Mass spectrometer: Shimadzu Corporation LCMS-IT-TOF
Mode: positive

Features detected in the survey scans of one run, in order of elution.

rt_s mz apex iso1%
1234 376.328 2.4e4 -
1235 473.342 5.5e4 -
1235 311.927 2.7e4 -
1235 882.559 2.7e4 -
1236 468.378 3.3e4 -
1237 413.265 1.6e5 -
1237 369.296 4.9e4 -
1237 390.294 2.7e4 -
1238 304.304 6.5e4 -
1238 483.408 3.8e4 -
1238 614.477 2.8e4 -
1239 512.416 6.0e4 -
1239 332.322 4.7e4 -
1240 385.286 5.5e4 -
1241 482.403 1.1e5 -
1241 496.420 4.9e4 -
1241 158.969 2.7e4 -
1241 600.468 1.7e4 -
1241 545.410 1.7e4 -
1242 374.301 3.3e4 -
1244 468.386 5.3e4 -
1245 498.904 8.3e4 -
1245 517.374 2.7e4 -
1246 271.188 2.7e5 -
1246 817.598 1.1e5 -
1248 362.920 1.1e5 -
1248 818.616 9.4e4 -
1248 840.577 3.7e4 -
1248 575.420 3.2e4 -
1248 794.582 2.9e4 -
1248 447.906 2.5e4 -
1248 462.848 2.0e4 -
1249 501.378 6.0e4 -
1249 488.363 3.7e4 -
1250 430.910 1.4e5 -
1252 482.402 9.8e4 -
1252 385.295 3.2e4 -
1252 600.468 3.0e4 -
1253 250.170 2.4e4 -
1254 487.364 1.1e5 -
1255 413.268 1.8e5 -
1255 498.896 6.4e4 -
1255 444.343 5.0e4 -
1255 469.325 3.2e4 -
1255 332.331 3.2e4 -
1256 272.195 4.7e4 -
1256 570.464 4.5e4 -
1256 376.317 3.3e4 -
1256 311.927 3.0e4 -
1257 226.953 4.0e4 -
1259 338.341 1.4e5 -
1259 394.357 3.8e4 -
1259 158.969 3.7e4 -
1260 794.595 6.1e4 -
1260 385.295 3.8e4 -
1262 517.374 7.2e4 -
1262 447.896 3.0e4 -
1263 394.347 1.0e5 -
1263 379.914 4.8e4 -
1264 566.896 7.4e4 -
1264 374.301 3.7e4 -
1267 815.576 2.8e5 -
1267 458.356 3.0e4 -
1268 338.341 1.7e5 -
1268 304.298 1.4e5 -
1268 487.358 1.3e5 19
1268 369.296 5.7e4 -
1268 438.370 3.5e4 -
1268 556.443 3.0e4 -
1268 794.583 2.8e4 -
1268 392.307 2.7e4 -
1269 793.593 2.5e5 -
1270 498.907 2.7e4 -
1271 614.488 3.3e4 -
1272 366.370 5.6e4 -
1272 414.270 5.1e4 -
1272 356.282 2.7e4 -
1273 496.420 4.7e4 -
1273 340.350 4.0e4 -
1273 243.937 2.4e4 -
1274 501.377 5.7e4 -
1274 249.202 3.0e4 -
1275 355.279 8.9e4 -
1275 755.509 2.8e4 -
1276 482.403 1.3e5 -
1276 570.456 8.9e4 -
1276 515.889 2.5e4 -
1277 781.181 3.5e4 -
1278 554.385 1.5e5 -
1278 158.962 3.0e4 -
1282 815.568 1.9e5 -
1282 443.331 1.7e5 -
1282 457.344 1.1e5 -
1284 408.306 7.2e4 -
1284 438.378 6.4e4 -
1284 379.916 3.7e4 -
1285 413.319 3.7e4 -
1285 575.406 2.7e4 -
1285 566.896 2.7e4 -
1285 341.255 2.3e4 -
1286 488.363 3.0e4 -
1286 818.618 2.9e4 -
1287 457.352 5.6e4 -
1287 452.385 5.0e4 -
1287 566.883 3.9e4 -
1287 394.853 2.0e4 -
1288 430.912 1.4e5 -
1288 447.896 4.3e4 -
1288 689.563 2.0e4 -
1289 468.387 8.9e4 -
1289 376.316 2.4e4 -
1290 815.566 1.9e5 -
1290 512.414 6.0e4 -
1292 570.465 4.6e4 -
1292 408.304 3.0e4 -
1293 444.342 2.3e4 -
1294 498.897 8.3e4 -
1295 614.488 6.6e4 -
1295 701.411 2.7e4 -
1296 685.435 2.5e5 67
1297 332.331 4.8e4 -
1298 438.378 7.4e4 -
1298 496.420 5.1e4 -
1298 483.405 2.7e4 -
1298 794.584 2.7e4 -
1300 338.343 1.0e5 -
1300 501.378 7.7e4 -
1301 498.907 4.3e4 -
1301 301.138 3.0e4 -
1302 517.375 6.2e4 -
1302 575.406 5.4e4 -
1303 430.914 1.5e5 -
1303 840.581 4.8e4 -
1303 512.425 4.4e4 -
1304 413.321 8.3e4 -
1304 311.927 4.3e4 -
1304 385.295 2.9e4 -
1305 158.963 4.6e4 -
1308 399.302 1.0e5 -
1308 488.363 5.4e4 -
1308 408.361 2.4e4 -
1309 443.329 1.7e5 -
1309 430.909 1.4e5 -
1310 413.268 2.0e5 -
1310 457.343 1.1e5 -
1310 158.969 4.0e4 -
1310 540.441 3.7e4 -
1312 531.391 4.7e4 -
1314 482.403 1.2e5 -
1314 408.314 6.8e4 -
1314 634.889 2.7e4 -
1314 571.475 2.3e4 -
1315 304.303 9.7e4 -
1315 473.342 4.7e4 -
1316 457.352 4.8e4 -
1316 379.915 3.5e4 -
1316 483.394 2.7e4 -
1316 311.927 2.4e4 -
1317 501.367 4.7e4 -
1318 356.282 3.7e4 -
1319 332.332 3.4e4 -
1319 512.426 3.2e4 -
1321 408.361 4.9e4 -
1321 515.890 3.0e4 -
1322 614.487 6.3e4 -
1322 540.441 4.0e4 -
1323 413.268 2.1e5 -
1323 399.303 1.1e5 -
1323 496.419 5.3e4 -
1323 341.255 3.0e4 -
1324 570.454 7.2e4 -
1324 158.969 2.7e4 -
1324 424.355 2.4e4 -
1326 385.286 6.5e4 -
1326 392.307 3.0e4 -
1327 355.278 8.9e4 -
1328 338.341 1.6e5 -
1328 634.889 2.7e4 -
1331 394.348 4.8e4 -
1332 304.299 1.5e5 -
1332 498.898 1.0e5 -
1333 575.418 3.0e4 -
1334 339.346 3.0e4 -
1336 488.363 3.4e4 -
1337 414.270 4.0e4 -
1338 556.443 4.0e4 -
1339 294.938 1.5e5 -
1339 374.302 4.0e4 -
1339 882.559 2.0e4 -
1340 487.356 1.8e5 -
1340 429.315 9.5e4 -
1340 816.585 8.5e4 -
1340 444.330 5.8e4 -
1340 614.476 3.2e4 -
1340 385.285 2.7e4 -
1341 306.256 3.4e4 -
1341 619.427 3.0e4 -
1342 438.370 3.5e4 -
1342 369.287 2.8e4 -
1344 566.896 3.0e4 -
